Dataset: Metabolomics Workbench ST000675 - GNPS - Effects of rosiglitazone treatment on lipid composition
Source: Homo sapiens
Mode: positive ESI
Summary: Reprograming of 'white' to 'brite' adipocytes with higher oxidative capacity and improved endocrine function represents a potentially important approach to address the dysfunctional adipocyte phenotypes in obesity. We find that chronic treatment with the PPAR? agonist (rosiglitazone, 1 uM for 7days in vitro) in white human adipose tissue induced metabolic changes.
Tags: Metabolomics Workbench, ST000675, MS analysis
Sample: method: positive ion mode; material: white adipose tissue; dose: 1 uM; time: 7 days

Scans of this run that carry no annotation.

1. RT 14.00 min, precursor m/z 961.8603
x <- c(903.7360, 879.7383, 688.6306, 662.6151, 661.6116, 660.5922, 604.5377, 102.1280)
y <- c(8, 100, 4, 15, 7, 3, 6, 9)

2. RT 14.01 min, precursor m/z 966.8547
x <- c(922.7509, 908.7767, 906.7541, 884.7859, 884.7544, 881.7542)
y <- c(7, 17, 5, 4, 5, 100)

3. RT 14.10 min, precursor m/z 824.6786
x <- c(824.6814, 579.5258, 578.5192, 552.5049, 551.4970, 550.4913, 549.4867, 525.4771, 524.4726, 523.4684)
y <- c(73, 39, 23, 9, 100, 51, 15, 29, 32, 22)

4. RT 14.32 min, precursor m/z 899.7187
x <- c(882.7601, 864.7501, 626.5187, 604.5355, 603.5330, 602.5198, 601.5161, 600.5053, 599.5021, 578.5203)
y <- c(49, 5, 4, 12, 7, 100, 53, 72, 40, 5)

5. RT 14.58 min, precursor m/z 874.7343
x <- c(857.7552, 603.5333, 601.5180, 577.5178, 576.5059, 575.5024)
y <- c(13, 17, 84, 71, 3, 100)

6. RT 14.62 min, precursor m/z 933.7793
x <- c(933.7833, 851.7115, 634.5844, 633.5825, 632.5708, 631.5632, 606.5511, 605.5453, 604.5397, 603.5325)
y <- c(100, 4, 12, 8, 5, 2, 4, 3, 6, 4)

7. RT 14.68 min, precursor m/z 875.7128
x <- c(875.7076, 858.7587, 604.5364, 603.5332, 602.5206, 601.5169, 578.5209, 577.5162, 576.5051, 575.5016)
y <- c(10, 17, 16, 9, 88, 45, 68, 43, 100, 57)

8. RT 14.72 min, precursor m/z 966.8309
x <- c(966.8388, 922.7675, 922.7292, 908.7681, 906.7823, 906.7397, 884.7687, 881.7494)
y <- c(45, 3, 4, 19, 3, 4, 7, 100)

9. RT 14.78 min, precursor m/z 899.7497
x <- c(882.7607, 864.7499, 626.5219, 604.5361, 603.5323, 602.5206, 601.5174, 600.5016, 599.5026, 578.5234)
y <- c(52, 6, 4, 12, 6, 100, 51, 89, 39, 5)

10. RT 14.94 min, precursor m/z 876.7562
x <- c(859.7677, 603.5338, 602.5225, 579.5284, 578.5213, 577.5178, 576.5058, 575.5021)
y <- c(4, 66, 5, 7, 4, 100, 6, 7)

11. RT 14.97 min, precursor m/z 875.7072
x <- c(875.7031, 858.7605, 604.5367, 603.5335, 602.5211, 601.5159, 578.5199, 577.5177, 576.5053, 575.5018)
y <- c(11, 17, 17, 9, 91, 48, 74, 42, 100, 59)

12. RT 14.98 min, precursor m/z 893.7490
x <- c(893.7549, 858.7064, 828.6576, 606.5522, 605.5366, 594.5475, 593.5414, 592.5381, 591.5338, 578.5218)
y <- c(100, 4, 4, 3, 3, 5, 4, 6, 4, 3)

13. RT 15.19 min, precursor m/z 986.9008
x <- c(986.9072, 969.8710, 933.7017, 904.7419, 901.7263, 689.6426, 687.6265, 603.5326, 601.5174, 102.1280)
y <- c(100, 2, 2, 10, 6, 5, 15, 6, 6, 4)

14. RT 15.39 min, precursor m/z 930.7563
x <- c(930.7595, 913.8197, 633.5796, 631.5641, 630.5513, 629.5509, 605.5472, 603.5327, 602.5235, 601.5179)
y <- c(56, 12, 18, 100, 7, 13, 8, 56, 4, 16)

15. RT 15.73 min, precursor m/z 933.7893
x <- c(933.7834, 851.7121, 634.5832, 633.5778, 632.5709, 631.5682, 606.5508, 605.5494, 604.5369, 603.5371)
y <- c(100, 4, 12, 6, 4, 2, 3, 2, 4, 3)

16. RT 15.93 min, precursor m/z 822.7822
x <- c(605.5464, 577.5172, 551.5017, 549.4864, 548.4745, 523.4704, 521.4562)
y <- c(3, 54, 17, 100, 3, 63, 4)

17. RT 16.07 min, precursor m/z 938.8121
x <- c(938.8161, 894.7095, 880.7457, 879.7146, 878.7305, 856.7411, 855.7356, 853.7235, 641.5412, 598.4839)
y <- c(100, 2, 24, 1, 2, 11, 2, 36, 1, 2)

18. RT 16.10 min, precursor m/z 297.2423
x <- c(297.2399, 281.0504, 279.2310, 278.9046, 265.0074, 237.0540, 237.0057, 214.1395, 150.0259, 149.0226)
y <- c(100, 94, 33, 30, 34, 40, 28, 34, 29, 40)

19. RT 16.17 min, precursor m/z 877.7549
x <- c(860.7750, 604.5364, 603.5322, 580.5336, 579.5280, 578.5211, 577.5173, 576.5045, 575.5013)
y <- c(4, 64, 33, 4, 3, 100, 57, 6, 4)

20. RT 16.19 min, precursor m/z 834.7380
x <- c(589.5307, 589.5036, 577.5155, 575.4984, 563.5016, 561.4847, 549.4839, 547.4692, 537.4871, 535.4732)
y <- c(22, 29, 42, 100, 93, 99, 34, 28, 88, 81)

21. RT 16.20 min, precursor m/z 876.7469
x <- c(859.7698, 603.5333, 602.5223, 579.5267, 578.5218, 577.5177, 576.5055, 575.5033)
y <- c(4, 64, 4, 7, 4, 100, 5, 7)

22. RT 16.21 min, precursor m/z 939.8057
x <- c(939.8111, 895.7443, 881.7553, 879.7925, 879.7430, 879.7052, 857.7388, 854.7275, 577.5236, 59.0635)
y <- c(100, 1, 24, 2, 6, 2, 2, 17, 2, 2)

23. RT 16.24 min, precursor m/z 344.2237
x <- c(327.2014, 327.0778, 327.0094, 251.0463, 251.0007, 233.0358, 215.0259, 174.9914, 153.0695, 98.9854)
y <- c(7, 100, 39, 4, 16, 4, 5, 16, 4, 18)

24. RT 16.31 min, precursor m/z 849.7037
x <- c(849.6913, 604.5363, 578.5204, 577.5164, 576.5044, 575.5015, 552.5049, 551.5005, 550.4897, 549.4854)
y <- c(41, 21, 41, 22, 100, 48, 21, 13, 78, 48)

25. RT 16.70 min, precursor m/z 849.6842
x <- c(849.6936, 604.5383, 578.5188, 577.5152, 576.5066, 575.5023, 552.5069, 551.5031, 550.4907, 549.4859)
y <- c(41, 24, 42, 20, 100, 53, 19, 15, 76, 51)

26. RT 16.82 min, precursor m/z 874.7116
x <- c(857.7559, 603.5334, 601.5180, 577.5175, 576.5075, 575.5023)
y <- c(13, 16, 83, 72, 3, 100)

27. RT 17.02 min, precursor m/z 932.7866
x <- c(659.5999, 635.5881, 633.5771, 632.5701, 631.5615, 605.5449, 604.5359, 603.5341, 577.5152, 575.5012)
y <- c(11, 8, 100, 24, 35, 41, 12, 43, 7, 7)

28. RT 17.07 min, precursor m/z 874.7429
x <- c(857.7579, 603.5307, 601.5180, 577.5178, 576.5056, 575.5022)
y <- c(12, 17, 84, 71, 3, 100)

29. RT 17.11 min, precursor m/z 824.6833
x <- c(824.6799, 579.5279, 578.5198, 577.5145, 551.4995, 550.4919, 549.4939, 525.4801, 524.4770, 523.4774)
y <- c(100, 18, 13, 4, 51, 28, 4, 11, 15, 12)

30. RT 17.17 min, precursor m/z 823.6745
x <- c(823.6763, 578.5214, 577.5170, 552.5069, 551.5014, 550.4893, 549.4857, 524.4741, 523.4723, 522.4625)
y <- c(100, 38, 18, 12, 6, 69, 38, 38, 27, 3)

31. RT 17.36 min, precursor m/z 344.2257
x <- c(344.2265, 327.2010, 327.0779, 327.0086, 251.0448, 250.9998, 215.0246, 174.9919, 153.0697, 98.9848)
y <- c(5, 5, 100, 37, 4, 17, 7, 14, 4, 19)

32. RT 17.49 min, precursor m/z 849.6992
x <- c(849.6948, 604.5373, 578.5219, 577.5161, 576.5057, 575.5037, 552.5049, 551.5039, 550.4912, 549.4869)
y <- c(55, 24, 43, 23, 100, 51, 23, 15, 83, 50)

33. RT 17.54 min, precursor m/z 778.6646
x <- c(778.6586, 761.6288, 743.6194, 491.3394, 479.3685, 473.3295, 461.2921, 237.0407, 221.0470, 116.1434)
y <- c(100, 13, 83, 6, 5, 21, 5, 4, 13, 9)

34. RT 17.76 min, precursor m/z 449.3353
x <- c(449.3394, 431.1496, 431.1028, 405.0892, 405.0168, 389.0469, 366.2121, 361.0321, 257.0223, 59.0625)
y <- c(100, 2, 2, 2, 2, 2, 9, 8, 3, 40)

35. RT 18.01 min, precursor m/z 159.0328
x <- c(141.0902, 117.1007, 98.9769, 97.0660, 67.0567, 59.0576, 56.9681)
y <- c(30, 4, 100, 26, 3, 4, 7)

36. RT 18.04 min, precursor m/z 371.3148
x <- c(371.3109, 353.0487, 326.1676, 311.0057, 267.0283, 249.0443, 129.0549, 98.9773, 88.1157, 59.0638)
y <- c(8, 33, 32, 16, 7, 14, 10, 4, 4, 100)

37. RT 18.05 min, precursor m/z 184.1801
x <- c(143.0544, 142.9378, 124.0308, 124.0234, 121.0987, 101.1059, 101.0169, 101.0074, 84.0828, 82.9995)
y <- c(50, 9, 8, 41, 10, 37, 12, 50, 20, 100)

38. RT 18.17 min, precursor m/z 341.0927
x <- c(341.0914, 322.9932, 296.9585, 236.9378, 228.0876, 218.9617, 214.9621, 174.9836, 165.0673, 158.9053)
y <- c(100, 7, 11, 6, 8, 7, 9, 7, 8, 11)

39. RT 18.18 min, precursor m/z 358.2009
x <- c(358.1982, 341.1815, 341.0940, 297.9709, 256.9648, 229.0460, 152.0604, 98.9748)
y <- c(16, 3, 100, 3, 39, 3, 5, 4)

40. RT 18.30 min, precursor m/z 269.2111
x <- c(252.1884, 251.2079, 251.1951, 233.1469, 210.0969, 144.1559, 143.1530, 141.1302, 125.1051, 93.0687)
y <- c(62, 69, 100, 52, 84, 38, 45, 40, 43, 37)

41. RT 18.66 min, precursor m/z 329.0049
x <- c(329.0058, 252.9959, 251.0001, 176.9876, 174.9911, 162.9267, 98.9846, 80.9777)
y <- c(63, 37, 21, 20, 31, 5, 100, 3)

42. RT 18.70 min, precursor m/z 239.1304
x <- c(197.1286, 197.0933, 180.9796, 170.0801, 163.0737, 154.0953, 128.0354, 127.0456, 105.0335, 77.0351)
y <- c(22, 38, 45, 29, 100, 24, 14, 14, 41, 15)

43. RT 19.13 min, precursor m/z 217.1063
x <- c(217.1049, 175.9874, 158.0086, 157.0199, 155.0708, 98.9762, 97.9861, 59.0647)
y <- c(52, 36, 58, 46, 4, 100, 7, 12)

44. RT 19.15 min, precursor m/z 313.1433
x <- c(313.1433, 269.0626, 253.0625, 253.0019, 205.0852, 191.0030, 149.0209, 91.0543)
y <- c(49, 6, 5, 5, 30, 4, 100, 83)
